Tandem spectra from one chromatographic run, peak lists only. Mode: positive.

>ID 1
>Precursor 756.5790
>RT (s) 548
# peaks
m_z = 185.077; relInt = 6
m_z = 184.074; relInt = 100
END

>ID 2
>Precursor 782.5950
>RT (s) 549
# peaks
m_z = 185.077; relInt = 5
m_z = 184.074; relInt = 100
END

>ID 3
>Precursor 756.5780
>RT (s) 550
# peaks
m_z = 185.078; relInt = 5
m_z = 184.074; relInt = 100
END

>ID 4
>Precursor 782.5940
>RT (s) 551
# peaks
m_z = 768.515; relInt = 5
m_z = 185.077; relInt = 5
m_z = 184.074; relInt = 100
END

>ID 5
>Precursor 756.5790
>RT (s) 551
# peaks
m_z = 185.076; relInt = 6
m_z = 184.074; relInt = 100
END

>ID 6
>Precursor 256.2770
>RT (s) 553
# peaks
m_z = 241.066; relInt = 25
m_z = 240.271; relInt = 47
m_z = 185.126; relInt = 19
m_z = 131.081; relInt = 18
m_z = 109.103; relInt = 17
m_z = 109.057; relInt = 15
m_z = 102.091; relInt = 89
m_z = 100.111; relInt = 19
m_z = 95.090; relInt = 29
m_z = 93.071; relInt = 26
m_z = 93.014; relInt = 18
m_z = 88.077; relInt = 100
m_z = 74.061; relInt = 19
m_z = 58.064; relInt = 25
END

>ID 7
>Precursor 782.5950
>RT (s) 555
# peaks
m_z = 185.078; relInt = 7
m_z = 184.074; relInt = 100
END

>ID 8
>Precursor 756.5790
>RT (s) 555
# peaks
m_z = 185.077; relInt = 7
m_z = 184.074; relInt = 100
END

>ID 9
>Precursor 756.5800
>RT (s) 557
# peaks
m_z = 185.078; relInt = 6
m_z = 184.074; relInt = 100
END

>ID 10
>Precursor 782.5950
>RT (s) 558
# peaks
m_z = 185.077; relInt = 6
m_z = 184.074; relInt = 100
END

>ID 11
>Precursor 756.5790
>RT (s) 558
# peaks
m_z = 185.077; relInt = 6
m_z = 184.074; relInt = 100
END

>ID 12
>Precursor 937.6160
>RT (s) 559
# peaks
m_z = 937.585; relInt = 100
m_z = 937.461; relInt = 1
END

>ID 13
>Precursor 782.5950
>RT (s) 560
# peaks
m_z = 768.516; relInt = 4
m_z = 185.077; relInt = 6
m_z = 184.074; relInt = 100
END

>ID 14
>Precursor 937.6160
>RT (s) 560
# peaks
m_z = 937.719; relInt = 1
m_z = 937.584; relInt = 100
END

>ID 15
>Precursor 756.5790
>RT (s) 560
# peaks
m_z = 185.077; relInt = 6
m_z = 184.074; relInt = 100
END

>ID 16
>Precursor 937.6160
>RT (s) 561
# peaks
m_z = 612.468; relInt = 100
END

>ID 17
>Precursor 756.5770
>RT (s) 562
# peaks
m_z = 185.078; relInt = 5
m_z = 184.074; relInt = 100
END

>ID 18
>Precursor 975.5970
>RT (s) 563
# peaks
m_z = 975.653; relInt = 1
m_z = 975.563; relInt = 100
m_z = 975.453; relInt = 1
m_z = 974.564; relInt = 1
END

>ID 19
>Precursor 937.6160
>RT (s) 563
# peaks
m_z = 612.473; relInt = 100
END

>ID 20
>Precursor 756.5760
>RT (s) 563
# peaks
m_z = 185.078; relInt = 6
m_z = 184.074; relInt = 100
END

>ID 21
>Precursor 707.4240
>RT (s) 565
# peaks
m_z = 184.074; relInt = 100
END

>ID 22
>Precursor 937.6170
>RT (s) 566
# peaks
m_z = 612.469; relInt = 100
END

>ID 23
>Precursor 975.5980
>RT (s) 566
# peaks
m_z = 975.564; relInt = 100
m_z = 975.436; relInt = 1
m_z = 974.561; relInt = 1
END

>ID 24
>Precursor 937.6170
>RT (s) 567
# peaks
m_z = 937.679; relInt = 2
m_z = 937.585; relInt = 100
m_z = 937.499; relInt = 1
END

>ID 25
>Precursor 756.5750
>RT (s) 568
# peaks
m_z = 185.077; relInt = 6
m_z = 184.074; relInt = 100
END

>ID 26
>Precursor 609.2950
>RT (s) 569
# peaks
m_z = 593.456; relInt = 7
m_z = 593.264; relInt = 12
m_z = 592.265; relInt = 40
m_z = 591.261; relInt = 100
m_z = 577.245; relInt = 10
m_z = 559.231; relInt = 10
m_z = 549.251; relInt = 7
m_z = 532.240; relInt = 7
m_z = 531.239; relInt = 20
m_z = 335.259; relInt = 11
END

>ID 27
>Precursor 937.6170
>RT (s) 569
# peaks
m_z = 937.677; relInt = 2
m_z = 937.586; relInt = 100
m_z = 937.495; relInt = 1
END

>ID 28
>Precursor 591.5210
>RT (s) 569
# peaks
m_z = 574.490; relInt = 16
m_z = 573.488; relInt = 38
m_z = 551.331; relInt = 5
m_z = 336.261; relInt = 18
m_z = 335.258; relInt = 75
m_z = 317.246; relInt = 9
m_z = 314.278; relInt = 20
m_z = 313.274; relInt = 100
m_z = 262.226; relInt = 10
m_z = 261.221; relInt = 48
m_z = 243.211; relInt = 8
m_z = 239.236; relInt = 5
END

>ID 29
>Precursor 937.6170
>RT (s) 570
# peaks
m_z = 937.676; relInt = 3
m_z = 937.586; relInt = 100
m_z = 937.495; relInt = 1
END

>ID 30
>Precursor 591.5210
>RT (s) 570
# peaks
m_z = 575.498; relInt = 4
m_z = 574.492; relInt = 16
m_z = 573.489; relInt = 41
m_z = 336.261; relInt = 20
m_z = 335.259; relInt = 74
m_z = 317.248; relInt = 10
m_z = 314.277; relInt = 23
m_z = 313.274; relInt = 100
m_z = 262.224; relInt = 9
m_z = 261.222; relInt = 52
m_z = 243.210; relInt = 10
m_z = 173.134; relInt = 4
END

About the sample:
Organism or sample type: Camellia sinensis
Study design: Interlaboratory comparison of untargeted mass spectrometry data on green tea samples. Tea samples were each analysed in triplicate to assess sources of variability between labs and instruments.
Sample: material: green tea
Data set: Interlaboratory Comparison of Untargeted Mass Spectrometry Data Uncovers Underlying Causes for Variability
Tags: natural products, green tea, comparison
